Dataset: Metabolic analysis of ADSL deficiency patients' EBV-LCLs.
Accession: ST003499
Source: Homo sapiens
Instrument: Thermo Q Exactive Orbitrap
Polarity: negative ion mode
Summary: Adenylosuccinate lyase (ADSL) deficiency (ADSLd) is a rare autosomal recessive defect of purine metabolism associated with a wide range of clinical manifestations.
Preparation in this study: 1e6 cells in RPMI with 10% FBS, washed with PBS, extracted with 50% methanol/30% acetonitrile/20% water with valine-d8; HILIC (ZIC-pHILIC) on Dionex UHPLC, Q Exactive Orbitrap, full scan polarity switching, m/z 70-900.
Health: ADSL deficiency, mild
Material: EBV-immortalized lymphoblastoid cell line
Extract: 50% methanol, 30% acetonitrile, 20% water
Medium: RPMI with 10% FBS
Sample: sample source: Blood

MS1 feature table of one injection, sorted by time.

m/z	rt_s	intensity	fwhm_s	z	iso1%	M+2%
259.023	767	3.1e5	10	-	-	-
216.981	767	2.6e5	84	-	-	-
125.900	767	1.9e5	13	-	-	-
198.992	767	1.2e5	44	-	-	-
357.000	767	9.6e4	9	-	-	-
149.009	767	8.0e4	13	-	-	-
128.072	767	6.4e4	10	-	-	-
122.994	767	6.4e4	6	-	-	-
268.740	767	5.8e4	23	-	-	-
371.066	767	5.3e4	26	-	-	-
97.960	767	5.3e4	14	-	-	-
592.822	767	4.6e4	11	-	-	-
112.986	769	4.2e5	207	-	-	-
194.900	769	3.8e5	44	-	-	-
199.007	769	1.7e5	44	-	-	-
221.150	769	1.0e5	50	-	-	-
254.876	769	8.7e4	91	-	-	-
94.993	769	8.0e4	11	-	-	-
338.067	769	7.1e4	23	-	-	-
332.004	769	5.6e4	39	-	-	-
450.830	769	4.8e4	25	-	-	-
178.884	770	4.3e5	39	-	-	-
298.963	770	3.4e5	40	-	-	-
554.824	770	1.6e5	28	-	-	-
150.971	770	7.4e4	19	-	-	-
574.798	770	4.8e4	15	-	-	-
219.141	770	4.8e4	5	-	-	-
114.936	770	4.6e4	19	-	-	-
121.066	770	4.4e4	10	-	-	-
336.888	771	2.7e5	73	-	-	-
98.967	771	2.4e5	31	-	-	-
144.067	771	1.2e5	24	-	-	-
500.973	771	1.2e5	13	-	-	-
275.089	771	1.1e5	9	-	-	-
354.839	771	9.1e4	20	-	-	-
115.051	771	4.4e4	9	-	-	-
220.900	772	1.2e5	59	-	-	-
179.884	772	6.5e4	11	-	-	-
124.002	772	5.3e4	54	-	-	-
183.103	772	5.3e4	13	-	-	-
476.821	772	4.4e4	9	-	-	-
238.911	774	2.3e5	114	-	-	-
184.958	774	1.9e5	10	-	-	-
456.847	774	1.4e5	28	-	-	-
303.084	774	1.2e5	10	-	-	-
480.983	774	1.2e5	15	-	-	-
576.806	774	9.7e4	24	-	-	-
742.069	774	6.9e4	8	-	-	-
598.788	774	6.4e4	13	-	-	-
173.118	774	4.8e4	15	-	-	-
282.963	775	1.7e5	11	-	-	-
85.013	775	6.6e4	5	-	-	-
125.024	775	6.6e4	86	-	-	-
182.997	775	5.5e4	23	-	-	-
284.911	776	7.6e4	5	-	-	-
570.790	776	6.2e4	19	-	-	-
196.886	776	5.9e4	26	-	-	-
95.976	776	5.2e4	19	-	-	-
219.209	776	4.9e4	9	-	-	-
101.024	777	4.0e5	52	-	-	-
151.040	777	1.5e5	333	-	-	-
158.009	777	6.3e4	35	-	-	-
152.117	777	5.8e4	13	-	-	-
139.007	777	5.6e4	28	-	-	-
424.978	777	5.4e4	14	-	-	-
230.986	777	4.4e4	21	-	-	-
180.981	779	1.9e5	21	-	-	-
94.993	779	8.6e4	5	-	-	-
478.829	779	6.4e4	45	-	-	-
252.169	779	5.0e4	14	-	-	-
269.212	779	4.7e4	41	-	-	-
208.098	779	4.3e4	11	-	-	-
267.160	779	4.3e4	15	-	-	-
83.014	779	4.2e4	23	-	-	-
80.012	780	3.6e5	10	-	-	-
196.976	780	7.6e4	21	-	-	-
96.985	780	7.1e4	18	-	-	-
108.022	780	5.5e4	111	-	-	-
212.835	780	5.1e4	14	-	-	-
315.058	780	5.1e4	143	-	-	-
90.028	780	4.8e4	41	-	-	-
148.040	780	4.5e4	14	-	-	-
611.146	781	3.2e5	13	1	28	-
116.929	781	3.0e5	19	-	-	-
305.069	781	3.0e5	11	2	29	-
125.900	781	1.8e5	13	-	-	-
220.976	781	8.6e4	31	-	-	-
231.051	781	5.7e4	16	-	-	-
176.986	781	4.9e4	10	-	-	-
109.030	781	4.8e4	11	-	-	-
219.191	781	4.6e4	10	-	-	-
214.833	781	4.5e4	11	-	-	-
387.046	782	8.8e4	9	-	-	-
346.056	782	7.6e4	34	-	-	-
289.068	784	2.7e5	9	-	-	-
271.058	784	5.2e4	9	-	-	-
603.967	785	1.3e5	18	-	-	-
186.965	785	9.9e4	16	-	-	-
215.056	785	9.6e4	44	-	-	-
263.977	785	8.3e4	29	-	-	-
